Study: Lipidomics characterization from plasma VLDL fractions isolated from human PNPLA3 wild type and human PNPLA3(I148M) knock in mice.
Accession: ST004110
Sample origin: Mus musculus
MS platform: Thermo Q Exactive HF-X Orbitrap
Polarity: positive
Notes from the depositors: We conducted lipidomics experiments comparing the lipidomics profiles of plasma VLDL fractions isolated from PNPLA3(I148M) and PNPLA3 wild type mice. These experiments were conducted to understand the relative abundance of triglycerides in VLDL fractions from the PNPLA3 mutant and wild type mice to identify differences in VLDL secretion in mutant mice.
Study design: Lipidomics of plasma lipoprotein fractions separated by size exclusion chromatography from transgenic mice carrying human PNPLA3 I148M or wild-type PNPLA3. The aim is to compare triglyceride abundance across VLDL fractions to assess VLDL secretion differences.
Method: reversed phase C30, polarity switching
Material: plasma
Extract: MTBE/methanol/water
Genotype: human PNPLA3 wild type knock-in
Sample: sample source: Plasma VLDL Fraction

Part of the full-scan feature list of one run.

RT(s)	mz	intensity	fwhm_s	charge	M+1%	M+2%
788	716.5219	5.2e5	8	-	-	-
788	759.6725	4.2e5	18	-	-	-
788	796.5842	3.7e5	9	1	68	-
788	786.6833	3.4e5	19	-	-	-
788	814.7162	2.0e5	3	-	-	-
788	241.0696	1.9e5	8	-	-	-
788	432.2804	1.5e5	21	-	-	-
789	912.5807	2.9e5	11	-	-	-
789	325.1982	2.1e5	58	-	-	-
789	249.1708	1.5e5	15	-	-	-
790	224.9334	3.2e5	11	-	-	-
790	359.1673	1.9e5	51	-	-	-
790	252.1447	1.7e5	43	-	-	-
791	761.6881	2.9e5	12	-	-	-
791	745.6929	2.7e5	10	-	-	-
791	341.1932	2.3e5	495	-	-	-
791	785.6855	2.2e5	17	-	-	-
791	416.7972	1.8e5	4	-	-	-
791	496.3851	1.4e5	22	-	-	-
791	797.6500	4.4e5	7	1	65	-
791	224.9292	3.4e5	9	-	-	-
791	1141.4071	3.3e5	4	-	-	-
791	887.5661	3.1e5	7	-	-	-
791	891.6532	2.9e5	6	-	-	-
791	1151.8996	2.5e5	4	2	154	-
791	311.1826	2.0e5	136	-	-	-
791	381.1496	2.0e5	21	-	-	-
791	838.6809	1.8e5	7	-	-	-
791	409.2546	1.6e5	24	-	-	-
792	773.0887	5.5e5	7	-	-	-
792	627.5345	4.5e5	8	1	39	-
792	753.2247	3.9e5	11	1	51	-
792	773.5932	2.2e5	5	-	-	-
792	791.6902	1.8e5	12	-	-	-
792	546.2854	1.5e5	11	-	-	-
793	911.5719	3.3e5	7	-	-	-
793	242.0347	3.2e5	14	-	-	-
793	753.7849	3.0e5	10	-	-	-
793	747.5694	2.6e5	13	-	-	-
793	420.3317	2.1e5	23	-	-	-
793	256.0867	2.0e5	25	-	-	-
793	280.0965	1.8e5	6	-	-	-
793	246.1208	1.5e5	11	-	-	-
793	258.1561	1.3e5	61	-	-	-
794	211.0925	1.6e5	56	-	-	-
794	268.1023	1.6e5	9	-	-	-
794	266.1965	1.5e5	67	-	-	-
795	792.5905	6.0e5	12	1	52	-
795	814.7154	2.2e5	21	-	-	-
795	265.0035	2.2e5	46	-	-	-
795	281.1220	1.8e5	77	-	-	-
795	541.4510	1.6e5	13	-	-	-
795	512.3013	1.5e5	4	-	-	-
796	818.6074	3.3e5	10	1	52	-
796	297.1671	1.4e5	26	-	-	-
797	735.6384	2.8e5	14	-	-	-
797	323.1826	1.8e5	69	-	-	-
797	337.1600	1.2e5	7	-	-	-
797	204.1237	1.1e5	13	-	-	-
798	713.6554	2.3e5	17	-	-	-
798	291.2536	1.6e5	26	-	-	-
798	708.5151	1.5e5	4	-	-	-
798	251.1253	1.4e5	41	-	-	-
798	430.3642	1.4e5	72	-	-	-
798	801.4958	2.5e5	7	1	54	-
798	798.7214	1.8e5	5	-	-	-
798	564.5360	1.2e5	21	-	-	-
798	266.1609	1.1e5	8	-	-	-
799	744.6730	2.5e5	23	-	-	-
799	689.6435	1.7e5	27	-	-	-
799	309.1305	1.6e5	105	-	-	-
799	256.1907	1.3e5	25	-	-	-
799	271.1764	1.2e5	18	-	-	-
800	740.5770	1.9e5	8	-	-	-
800	330.0312	1.8e5	122	-	-	-
800	329.0291	1.6e5	72	-	-	-
800	302.3053	1.5e5	74	-	-	-
800	714.6588	1.5e5	9	-	-	-
800	297.2034	1.4e5	4	-	-	-
800	214.1802	1.4e5	52	-	-	-
800	323.1451	1.4e5	18	-	-	-
800	266.1474	1.3e5	19	-	-	-
800	307.0315	1.2e5	12	-	-	-
801	557.4459	1.7e5	179	-	-	-
801	345.0471	1.2e5	6	-	-	-
801	229.1046	1.1e5	11	-	-	-
802	233.1536	1.4e5	47	-	-	-
803	766.5750	5.7e5	10	1	49	-
803	1073.3084	1.7e5	3	1	78	-
803	812.6070	1.5e5	12	-	-	-
803	295.2130	1.2e5	14	-	-	-
803	318.3004	1.1e5	7	-	-	-
804	536.6134	1.3e5	6	-	-	-
804	239.0802	1.3e5	37	-	-	-
804	209.1648	1.2e5	16	-	-	-
805	215.1254	4.7e5	432	-	-	-
805	287.1465	1.8e5	67	-	-	-
805	1072.3081	1.4e5	4	-	-	-
806	682.5411	5.5e5	7	1	54	-
806	329.1933	2.0e5	81	-	-	-
806	638.6086	1.2e5	8	-	-	-
806	246.2428	1.5e5	78	-	-	-
806	665.5996	1.4e5	9	-	-	-
806	293.1722	1.3e5	36	-	-	-
806	761.6719	1.3e5	7	-	-	-
808	295.2491	1.3e5	8	-	-	-
809	740.5788	1.3e5	6	-	-	-
809	353.1931	1.2e5	8	-	-	-
810	668.6182	3.4e5	12	1	32	-
810	295.2243	1.2e5	26	-	-	-
811	733.5482	3.4e5	7	1	36	-
811	570.5473	1.4e5	6	-	-	-
811	577.5132	1.2e5	14	-	-	-
811	414.2698	1.1e5	21	-	-	-
812	710.5609	3.3e5	6	-	-	-
812	323.2190	1.3e5	41	-	-	-
814	393.3362	2.8e5	5	-	-	-
814	494.4762	1.7e5	208	-	-	-
814	385.2924	1.5e5	28	-	-	-
814	331.0315	1.2e5	24	-	-	-
814	267.1931	1.2e5	7	-	-	-
815	240.1452	1.6e5	80	-	-	-
815	453.3981	1.4e5	20	-	-	-
815	750.5447	2.5e5	8	-	-	-
815	421.3518	1.3e5	12	-	-	-
815	345.0474	1.2e5	13	-	-	-
816	780.6355	3.2e5	18	-	-	-
817	629.5036	1.2e5	22	-	-	-
817	207.1493	1.2e5	11	-	-	-
819	408.3322	1.2e5	25	-	-	-
819	835.6072	1.2e5	7	-	-	-
821	742.5752	1.3e5	10	-	-	-
821	476.3067	1.3e5	24	-	-	-
821	295.2128	1.2e5	33	-	-	-
821	275.2774	1.2e5	35	-	-	-
822	338.1079	1.9e5	72	-	-	-
822	781.6388	1.7e5	16	-	-	-
822	283.1875	1.4e5	48	-	-	-
822	496.3850	1.2e5	19	-	-	-
822	294.2276	1.2e5	34	-	-	-
822	266.2226	1.2e5	12	-	-	-
822	536.6133	3.9e5	7	1	39	-
823	724.5285	2.3e5	9	1	44	-
824	245.1720	1.6e5	69	-	-	-
824	475.4625	1.2e5	41	-	-	-
824	266.1475	1.2e5	29	-	-	-
825	209.1648	1.3e5	12	-	-	-
825	704.5221	1.2e5	15	-	-	-
826	279.1575	1.2e5	66	-	-	-
828	802.7228	1.3e5	7	-	-	-
829	730.6856	3.7e5	16	1	58	-
829	666.5855	2.6e5	18	-	-	-
829	216.1457	1.5e5	36	-	-	-
830	291.2536	1.3e5	39	-	-	-
830	338.2174	1.3e5	18	-	-	-
831	658.5413	4.4e5	8	1	48	-
832	665.5819	5.8e5	16	-	-	-
832	716.5525	1.7e5	224	-	-	-
832	219.0860	1.4e5	20	-	-	-
832	228.1168	1.2e5	75	-	-	-
833	715.6676	4.8e5	16	1	48	-
833	860.6174	2.3e5	10	1	52	-
833	476.3068	1.4e5	5	-	-	-
833	345.0473	1.2e5	11	-	-	-
834	801.7203	2.1e5	16	-	-	-
835	693.6875	4.0e5	14	1	51	-
835	405.1256	1.2e5	21	-	-	-
837	689.6438	1.3e5	41	-	-	-
837	256.1907	1.2e5	18	-	-	-
837	302.2337	1.2e5	19	-	-	-
838	366.1394	1.4e5	76	-	-	-
838	203.1503	1.4e5	55	-	-	-
838	381.3403	1.3e5	41	-	-	-
838	205.0748	1.2e5	17	-	-	-
839	256.0868	2.0e5	42	-	-	-
839	226.0120	1.9e5	16	-	-	-
839	393.3391	1.7e5	16	-	-	-
839	208.6456	1.4e5	9	-	-	-
839	744.5911	3.5e5	13	1	49	-
839	856.5836	3.3e5	12	1	63	-
841	313.1982	1.7e5	82	-	-	-
841	244.1405	1.4e5	32	-	-	-
842	202.1438	1.7e5	255	-	-	-
842	369.2977	1.7e5	77	-	-	-
842	228.1456	1.3e5	49	-	-	-
842	229.1046	1.3e5	39	-	-	-
843	748.5219	1.6e5	55	-	-	-
843	297.2034	1.6e5	61	-	-	-
843	518.5145	1.4e5	26	-	-	-
843	668.6182	1.4e5	9	-	-	-
843	561.5720	1.2e5	12	-	-	-
844	811.6043	2.9e5	11	-	-	-
844	604.5508	1.6e5	10	-	-	-
844	756.5521	1.5e5	8	-	-	-
844	231.1350	1.4e5	74	-	-	-
844	263.1866	1.2e5	24	-	-	-
844	293.2087	1.2e5	39	-	-	-
846	551.2403	1.3e5	14	-	-	-
846	240.1705	1.2e5	16	-	-	-
847	637.6248	1.7e5	73	-	-	-
